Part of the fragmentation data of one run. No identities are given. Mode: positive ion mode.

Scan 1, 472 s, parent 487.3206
{91.056, 24%}|{98.105, 18%}|{99.040, 17%}|{134.090, 22%}|{177.119, 17%}|{205.004, 17%}|{365.143, 20%}|{367.205, 19%}|{405.356, 24%}|{405.388, 28%}|{452.741, 19%}|{482.263, 18%}|{485.379, 100%}|{487.325, 57%}

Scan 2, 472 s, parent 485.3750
{107.085, 63%}|{108.070, 54%}|{111.118, 50%}|{117.091, 63%}|{123.046, 52%}|{125.129, 85%}|{133.085, 54%}|{173.063, 54%}|{206.936, 63%}|{210.111, 56%}|{314.114, 67%}|{352.188, 46%}|{393.218, 58%}|{405.353, 100%}

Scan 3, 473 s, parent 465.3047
{147.121, 18%}|{173.134, 13%}|{177.111, 17%}|{221.138, 12%}|{252.876, 14%}|{274.938, 17%}|{297.071, 15%}|{382.815, 24%}|{383.309, 38%}|{383.357, 15%}|{384.311, 15%}|{460.161, 15%}|{463.337, 13%}|{465.309, 100%}

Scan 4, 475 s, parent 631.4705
{95.097, 14%}|{201.159, 13%}|{329.236, 11%}|{425.335, 10%}|{552.330, 11%}|{553.318, 10%}|{573.306, 12%}|{573.401, 12%}|{575.325, 14%}|{600.188, 12%}|{620.863, 12%}|{628.334, 12%}|{628.828, 13%}|{631.476, 100%}

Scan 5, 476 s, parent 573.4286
{103.076, 10%}|{169.042, 7%}|{217.158, 8%}|{241.106, 7%}|{313.275, 9%}|{368.810, 8%}|{401.204, 8%}|{469.341, 10%}|{493.412, 8%}|{493.489, 6%}|{529.493, 8%}|{541.011, 10%}|{571.376, 6%}|{573.434, 100%}

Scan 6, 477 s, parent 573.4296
{142.991, 4%}|{165.088, 5%}|{309.126, 4%}|{337.109, 7%}|{412.216, 5%}|{432.461, 7%}|{454.366, 5%}|{510.961, 7%}|{511.420, 5%}|{533.367, 4%}|{547.044, 4%}|{570.905, 5%}|{571.433, 5%}|{573.432, 100%}

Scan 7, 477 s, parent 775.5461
{85.105, 4%}|{147.116, 5%}|{231.146, 4%}|{241.214, 5%}|{251.122, 5%}|{469.297, 5%}|{523.261, 5%}|{647.431, 4%}|{647.643, 5%}|{691.480, 6%}|{693.497, 4%}|{742.243, 5%}|{771.608, 5%}|{775.552, 100%}

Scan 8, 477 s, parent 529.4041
{113.130, 6%}|{214.989, 5%}|{243.844, 6%}|{257.029, 5%}|{261.113, 7%}|{262.856, 4%}|{324.810, 6%}|{362.773, 5%}|{377.206, 7%}|{447.229, 7%}|{449.385, 5%}|{450.342, 6%}|{489.326, 7%}|{529.405, 100%}

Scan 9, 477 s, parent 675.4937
{125.055, 11%}|{233.176, 12%}|{365.124, 8%}|{383.092, 10%}|{403.229, 12%}|{442.772, 11%}|{533.348, 8%}|{615.426, 8%}|{628.758, 10%}|{631.002, 9%}|{633.405, 10%}|{672.875, 11%}|{673.521, 11%}|{675.496, 100%}

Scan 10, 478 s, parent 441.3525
{168.119, 6%}|{170.188, 3%}|{287.805, 12%}|{302.991, 8%}|{351.143, 10%}|{401.751, 20%}|{439.517, 5%}|{441.357, 100%}

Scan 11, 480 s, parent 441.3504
{150.144, 10%}|{161.116, 6%}|{196.076, 11%}|{217.082, 15%}|{221.102, 11%}|{234.888, 11%}|{302.070, 10%}|{379.317, 11%}|{401.280, 9%}|{425.335, 8%}|{436.480, 5%}|{439.230, 8%}|{439.330, 11%}|{441.354, 100%}

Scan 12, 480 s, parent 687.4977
{117.089, 10%}|{210.967, 6%}|{226.741, 5%}|{284.823, 7%}|{365.129, 5%}|{533.321, 5%}|{559.392, 6%}|{566.252, 7%}|{604.447, 6%}|{605.444, 4%}|{654.147, 5%}|{684.553, 5%}|{685.513, 5%}|{687.500, 100%}

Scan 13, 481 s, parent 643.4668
{117.093, 90%}|{133.079, 81%}|{171.021, 74%}|{209.088, 87%}|{224.151, 74%}|{231.061, 90%}|{325.194, 77%}|{474.823, 84%}|{560.422, 77%}|{622.472, 87%}|{640.503, 100%}|{641.372, 81%}|{641.452, 77%}|{641.502, 81%}

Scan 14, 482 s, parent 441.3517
{151.097, 10%}|{163.035, 8%}|{180.916, 17%}|{183.095, 9%}|{244.844, 11%}|{284.125, 10%}|{284.806, 6%}|{324.922, 7%}|{358.055, 8%}|{360.769, 11%}|{361.333, 7%}|{441.356, 100%}

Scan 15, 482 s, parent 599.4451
{87.043, 9%}|{151.117, 12%}|{173.153, 9%}|{191.073, 8%}|{199.094, 10%}|{233.158, 9%}|{262.169, 9%}|{337.077, 8%}|{418.263, 10%}|{423.234, 8%}|{483.358, 9%}|{527.295, 8%}|{596.534, 10%}|{599.447, 100%}

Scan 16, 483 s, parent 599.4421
{204.127, 8%}|{205.193, 11%}|{284.259, 10%}|{286.031, 12%}|{384.728, 9%}|{458.272, 9%}|{515.405, 10%}|{516.390, 13%}|{559.774, 9%}|{574.661, 8%}|{581.412, 11%}|{583.397, 11%}|{597.437, 12%}|{599.450, 100%}

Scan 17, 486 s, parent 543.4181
{162.903, 71%}|{229.204, 53%}|{240.884, 88%}|{300.283, 76%}|{301.887, 65%}|{337.099, 100%}|{409.102, 79%}|{463.291, 71%}|{499.174, 59%}|{504.076, 74%}|{515.745, 85%}|{528.472, 68%}|{541.359, 50%}|{541.392, 62%}

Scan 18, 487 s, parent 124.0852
{123.050, 24%}|{123.089, 24%}|{124.089, 100%}

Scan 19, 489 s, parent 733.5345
{133.088, 9%}|{184.883, 7%}|{231.170, 12%}|{255.209, 8%}|{284.823, 8%}|{455.241, 20%}|{466.738, 9%}|{490.997, 8%}|{543.329, 7%}|{566.857, 7%}|{591.631, 9%}|{672.911, 7%}|{730.984, 7%}|{733.543, 100%}

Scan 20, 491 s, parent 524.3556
{81.030, 8%}|{115.112, 17%}|{173.158, 12%}|{212.096, 8%}|{307.241, 9%}|{358.865, 8%}|{427.279, 8%}|{440.817, 10%}|{513.877, 11%}|{521.876, 10%}|{522.163, 13%}|{522.386, 9%}|{522.587, 17%}|{524.360, 100%}

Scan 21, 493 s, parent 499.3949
{173.121, 18%}|{175.131, 21%}|{249.056, 14%}|{252.133, 10%}|{278.852, 12%}|{285.819, 18%}|{335.185, 9%}|{348.841, 8%}|{414.208, 15%}|{441.348, 9%}|{447.714, 14%}|{479.386, 15%}|{497.286, 12%}|{499.393, 100%}

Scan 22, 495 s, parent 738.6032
{145.121, 100%}|{146.127, 41%}|{217.183, 14%}|{289.238, 58%}|{290.239, 17%}|{361.297, 22%}|{433.348, 37%}|{506.438, 17%}|{573.310, 14%}|{574.102, 14%}|{577.468, 17%}|{721.582, 30%}|{722.580, 21%}|{738.605, 47%}

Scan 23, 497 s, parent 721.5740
{145.122, 100%}|{146.130, 7%}|{208.915, 7%}|{234.992, 10%}|{270.702, 10%}|{289.237, 11%}|{337.000, 7%}|{337.069, 7%}|{361.296, 18%}|{433.361, 12%}|{506.406, 7%}|{567.422, 7%}|{651.176, 7%}|{718.232, 8%}

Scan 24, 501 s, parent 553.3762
{81.034, 22%}|{115.112, 25%}|{117.091, 32%}|{173.153, 50%}|{211.132, 23%}|{272.192, 23%}|{299.350, 23%}|{411.938, 23%}|{450.813, 23%}|{509.851, 23%}|{513.234, 23%}|{539.508, 23%}|{550.630, 100%}|{551.636, 79%}

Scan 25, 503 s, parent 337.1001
{123.121, 100%}|{139.110, 51%}|{139.150, 49%}|{211.030, 37%}|{212.204, 97%}|{222.898, 17%}|{237.833, 83%}|{298.312, 66%}

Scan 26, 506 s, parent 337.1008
{88.051, 5%}|{97.104, 18%}|{125.109, 14%}|{151.151, 10%}|{225.112, 10%}|{229.101, 11%}|{322.281, 10%}|{322.317, 9%}|{335.183, 7%}|{335.222, 9%}|{337.103, 100%}

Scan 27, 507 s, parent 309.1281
{162.903, 5%}|{175.132, 5%}|{307.144, 8%}|{309.130, 100%}

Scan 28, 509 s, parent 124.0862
{123.090, 12%}|{124.035, 22%}|{124.086, 100%}

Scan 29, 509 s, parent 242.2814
{170.987, 16%}|{242.283, 100%}

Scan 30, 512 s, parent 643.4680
{85.099, 15%}|{117.098, 16%}|{286.813, 14%}|{305.123, 22%}|{309.109, 12%}|{404.242, 17%}|{406.953, 12%}|{443.294, 15%}|{563.336, 16%}|{639.543, 13%}|{640.387, 12%}|{640.518, 14%}|{641.425, 13%}|{643.474, 100%}

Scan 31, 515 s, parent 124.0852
{123.091, 10%}|{124.038, 12%}|{124.086, 100%}|{124.109, 6%}

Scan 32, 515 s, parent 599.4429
{80.948, 18%}|{132.107, 20%}|{151.158, 17%}|{154.111, 18%}|{190.902, 19%}|{192.090, 18%}|{261.116, 20%}|{337.073, 17%}|{360.985, 17%}|{375.128, 17%}|{402.757, 24%}|{516.386, 17%}|{517.002, 17%}|{599.446, 100%}

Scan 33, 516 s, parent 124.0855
{123.088, 13%}|{123.962, 9%}|{124.035, 21%}|{124.087, 100%}

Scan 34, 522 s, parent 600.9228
{115.112, 35%}|{115.158, 34%}|{116.115, 28%}|{117.090, 54%}|{117.113, 27%}|{173.154, 100%}|{174.155, 52%}|{175.133, 34%}|{214.155, 27%}|{231.194, 42%}|{233.174, 37%}|{249.112, 28%}|{291.220, 42%}|{429.286, 39%}

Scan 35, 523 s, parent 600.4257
{101.094, 28%}|{115.112, 93%}|{117.091, 77%}|{118.091, 27%}|{135.103, 28%}|{173.156, 100%}|{174.155, 57%}|{175.134, 27%}|{229.221, 28%}|{231.197, 87%}|{233.173, 44%}|{272.698, 29%}|{291.221, 38%}|{429.283, 29%}

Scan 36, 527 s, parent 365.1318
{184.889, 19%}|{195.121, 22%}|{208.208, 32%}|{225.112, 25%}|{225.163, 20%}|{309.144, 22%}|{318.226, 6%}|{320.860, 10%}|{361.001, 18%}|{363.202, 21%}|{365.136, 100%}

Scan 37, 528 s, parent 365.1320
{180.867, 10%}|{191.072, 17%}|{226.045, 18%}|{237.047, 14%}|{249.090, 9%}|{252.889, 12%}|{258.887, 10%}|{296.944, 10%}|{301.837, 12%}|{309.150, 14%}|{321.095, 10%}|{365.133, 100%}

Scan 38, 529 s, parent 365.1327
{190.905, 79%}|{309.126, 100%}|{319.193, 68%}|{363.244, 68%}

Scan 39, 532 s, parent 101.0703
{100.075, 25%}|{101.071, 100%}

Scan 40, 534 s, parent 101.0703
{100.075, 25%}|{101.072, 100%}

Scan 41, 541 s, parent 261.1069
{90.973, 14%}|{135.002, 20%}|{175.118, 26%}|{201.091, 21%}|{202.906, 21%}|{226.093, 13%}|{261.110, 100%}

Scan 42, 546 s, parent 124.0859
{124.044, 8%}|{124.086, 100%}|{124.111, 12%}|{124.149, 10%}

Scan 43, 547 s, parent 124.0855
{123.043, 10%}|{123.090, 35%}|{124.034, 19%}|{124.088, 100%}|{124.110, 10%}|{124.164, 5%}

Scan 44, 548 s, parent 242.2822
{103.998, 6%}|{105.030, 12%}|{214.834, 14%}|{226.114, 24%}|{236.134, 20%}|{242.279, 100%}

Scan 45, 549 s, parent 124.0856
{83.063, 15%}|{124.087, 100%}

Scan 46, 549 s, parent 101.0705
{101.071, 100%}

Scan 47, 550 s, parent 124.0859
{123.088, 12%}|{124.038, 6%}|{124.086, 100%}|{124.118, 5%}

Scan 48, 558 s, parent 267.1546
{101.064, 74%}|{169.068, 97%}|{204.130, 74%}|{249.198, 100%}|{265.141, 77%}

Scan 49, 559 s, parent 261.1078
{226.159, 23%}|{230.879, 19%}|{243.148, 14%}|{261.108, 100%}

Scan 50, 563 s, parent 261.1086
{160.088, 100%}|{203.078, 45%}|{214.986, 43%}|{221.007, 50%}

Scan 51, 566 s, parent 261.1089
{206.089, 16%}|{246.100, 8%}|{261.109, 100%}

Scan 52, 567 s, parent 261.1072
{141.015, 23%}|{189.085, 100%}|{201.162, 77%}|{243.208, 65%}

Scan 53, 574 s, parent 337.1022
{90.975, 8%}|{181.082, 7%}|{193.084, 6%}|{218.913, 3%}|{222.915, 5%}|{226.974, 3%}|{242.844, 5%}|{243.226, 5%}|{270.961, 3%}|{291.204, 3%}|{319.285, 6%}|{320.289, 4%}|{335.185, 5%}|{337.104, 100%}

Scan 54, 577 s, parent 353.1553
{81.918, 13%}|{101.068, 100%}|{174.984, 64%}|{184.883, 64%}|{192.090, 47%}|{226.947, 26%}|{306.237, 55%}|{336.251, 53%}|{351.150, 60%}|{351.184, 45%}|{351.219, 17%}

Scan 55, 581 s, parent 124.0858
{123.091, 11%}|{123.971, 12%}|{124.031, 9%}|{124.064, 4%}|{124.086, 100%}|{124.126, 9%}

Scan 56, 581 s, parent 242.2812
{161.981, 10%}|{242.282, 100%}

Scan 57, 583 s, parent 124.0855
{123.090, 17%}|{124.035, 15%}|{124.086, 100%}|{124.117, 22%}

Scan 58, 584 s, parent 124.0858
{87.076, 15%}|{124.087, 100%}

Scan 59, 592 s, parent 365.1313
{80.948, 14%}|{133.079, 13%}|{182.890, 10%}|{190.899, 10%}|{199.060, 12%}|{295.125, 12%}|{306.133, 8%}|{309.130, 11%}|{360.955, 7%}|{363.145, 11%}|{365.135, 100%}

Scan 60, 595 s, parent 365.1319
{80.946, 10%}|{101.058, 13%}|{102.892, 7%}|{158.955, 6%}|{200.953, 10%}|{208.890, 7%}|{235.133, 16%}|{266.219, 6%}|{297.165, 7%}|{309.123, 12%}|{362.975, 8%}|{363.206, 14%}|{363.297, 9%}|{365.134, 100%}

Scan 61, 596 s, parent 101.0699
{100.111, 16%}|{101.072, 100%}

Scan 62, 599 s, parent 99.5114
{78.997, 29%}|{79.018, 69%}|{87.004, 25%}|{87.996, 29%}|{88.023, 100%}|{92.940, 16%}|{97.009, 21%}|{97.030, 87%}|{97.064, 21%}

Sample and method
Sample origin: Homo sapiens
Acquired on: maXis
Clinical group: healthy
Method: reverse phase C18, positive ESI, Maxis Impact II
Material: skin swab, lower back
Time: Week 4
Study: Lululemon clothes study
Accession: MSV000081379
